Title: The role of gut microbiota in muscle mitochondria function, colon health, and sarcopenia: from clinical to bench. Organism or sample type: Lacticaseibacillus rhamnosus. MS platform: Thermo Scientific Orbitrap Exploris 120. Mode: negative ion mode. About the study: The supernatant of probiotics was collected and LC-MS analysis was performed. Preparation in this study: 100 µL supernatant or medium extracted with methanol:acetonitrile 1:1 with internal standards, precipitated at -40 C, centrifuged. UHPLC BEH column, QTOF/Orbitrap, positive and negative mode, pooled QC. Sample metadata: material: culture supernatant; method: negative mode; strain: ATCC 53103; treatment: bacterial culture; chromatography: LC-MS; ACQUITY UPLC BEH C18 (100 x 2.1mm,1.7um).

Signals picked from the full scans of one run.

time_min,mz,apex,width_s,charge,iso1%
4.28,575.2,8.6e5,3,1,22
4.28,345.1,7.6e5,5,-,-
4.28,175.0,6.6e5,3,-,-
4.28,865.4,5.1e5,4,1,48
4.28,524.2,4.6e5,3,1,30
4.28,582.2,3.5e5,3,1,19
4.28,338.1,3.5e5,4,-,-
4.28,400.2,3.0e5,3,-,-
4.28,483.1,2.8e5,3,-,-
4.28,219.1,2.7e5,3,-,-
4.28,433.1,2.6e5,4,-,-
4.28,441.7,2.4e5,4,-,-
4.28,157.0,2.2e5,3,-,-
4.28,328.1,1.8e5,5,-,-
4.28,493.3,1.6e5,3,1,37
4.28,401.7,1.4e5,4,-,-
4.28,269.1,1.3e5,6,-,-
4.28,853.4,1.3e5,5,1,41
4.28,804.4,1.2e5,5,-,-
4.28,737.3,9.1e4,4,-,-
4.28,442.2,8.9e4,4,-,-
4.28,677.3,8.1e4,4,-,-
4.28,637.3,7.8e4,5,-,-
4.28,402.1,7.6e4,10,-,-
4.28,767.3,7.5e4,5,-,-
4.28,569.2,7.3e4,4,-,-
4.28,521.2,5.3e4,7,-,-
4.28,576.7,4.3e4,5,-,-
4.28,839.4,3.7e4,5,-,-
4.29,306.1,1.4e6,3,1,14
4.29,599.3,1.1e6,3,1,28
4.29,599.8,7.1e5,3,-,-
4.29,370.2,4.7e5,3,1,17
4.29,199.0,4.1e5,3,-,-
4.29,257.1,4.0e5,3,-,-
4.29,233.0,3.4e5,3,-,-
4.29,741.4,3.1e5,4,1,29
4.29,880.4,2.7e5,3,-,-
4.29,608.8,2.4e5,4,-,-
4.29,682.8,2.3e5,3,-,-
4.29,376.1,2.1e5,4,-,-
4.29,432.2,1.9e5,3,-,-
4.29,214.0,1.9e5,3,-,-
4.29,606.3,1.7e5,8,-,-
4.29,574.2,1.3e5,5,-,-
4.29,242.1,1.1e5,7,-,-
4.29,767.8,1.1e5,3,-,-
4.29,648.3,9.2e4,5,-,-
4.29,364.1,8.9e4,3,-,-
4.29,770.3,7.1e4,5,1,66
4.29,760.9,5.5e4,10,-,-
4.29,344.2,5.4e4,3,-,-
4.29,537.2,5.3e4,3,-,-
4.29,668.8,5.1e4,3,-,-
4.29,170.0,4.6e4,4,-,-
4.31,517.2,9.7e5,3,1,23
4.31,354.1,5.2e5,3,-,-
4.31,682.3,3.5e5,3,1,18
4.31,936.4,3.3e5,5,1,51
4.31,851.4,2.6e5,3,1,42
4.31,616.3,2.6e5,3,1,18
4.31,512.7,2.2e5,3,-,-
4.31,720.3,2.2e5,3,-,-
4.31,212.1,1.7e5,3,-,-
4.31,467.7,1.6e5,3,-,-
4.31,235.0,1.5e5,5,-,-
4.31,668.3,1.4e5,3,-,-
4.31,359.7,1.2e5,3,-,-
4.31,566.8,1.2e5,4,-,-
4.31,468.2,1.2e5,3,-,-
4.31,726.3,1.2e5,3,-,-
4.31,279.0,1.1e5,3,-,-
4.31,710.4,9.6e4,3,-,-
4.31,765.4,9.5e4,3,-,-
4.31,660.8,8.7e4,6,-,-
4.31,375.2,8.7e4,3,-,-
4.31,647.8,7.8e4,3,-,-
4.31,530.2,7.4e4,5,-,-
4.31,438.1,6.7e4,3,-,-
4.31,479.2,6.2e4,4,-,-
4.31,736.4,5.4e4,3,-,-
4.31,647.3,5.3e4,7,-,-
4.32,749.4,4.0e5,3,1,42
4.32,346.1,2.5e5,3,-,-
4.32,843.3,1.6e5,2,-,-
4.32,513.2,1.3e5,3,-,-
4.32,143.0,1.3e5,25,-,-
4.32,808.4,1.2e5,5,-,-
4.32,793.9,1.0e5,4,-,-
4.32,421.7,7.7e4,3,-,-
4.32,420.2,7.3e4,6,-,-
4.32,403.1,7.3e4,9,-,-
4.32,768.3,5.5e4,7,-,-
4.33,792.3,5.7e5,2,-,-
4.33,248.1,4.9e5,3,-,-
4.33,841.4,3.3e5,4,-,-
4.33,378.2,3.3e5,4,-,-
4.33,734.3,2.8e5,3,-,-
4.33,332.1,1.1e5,5,-,-
4.33,604.3,1.1e5,3,-,-
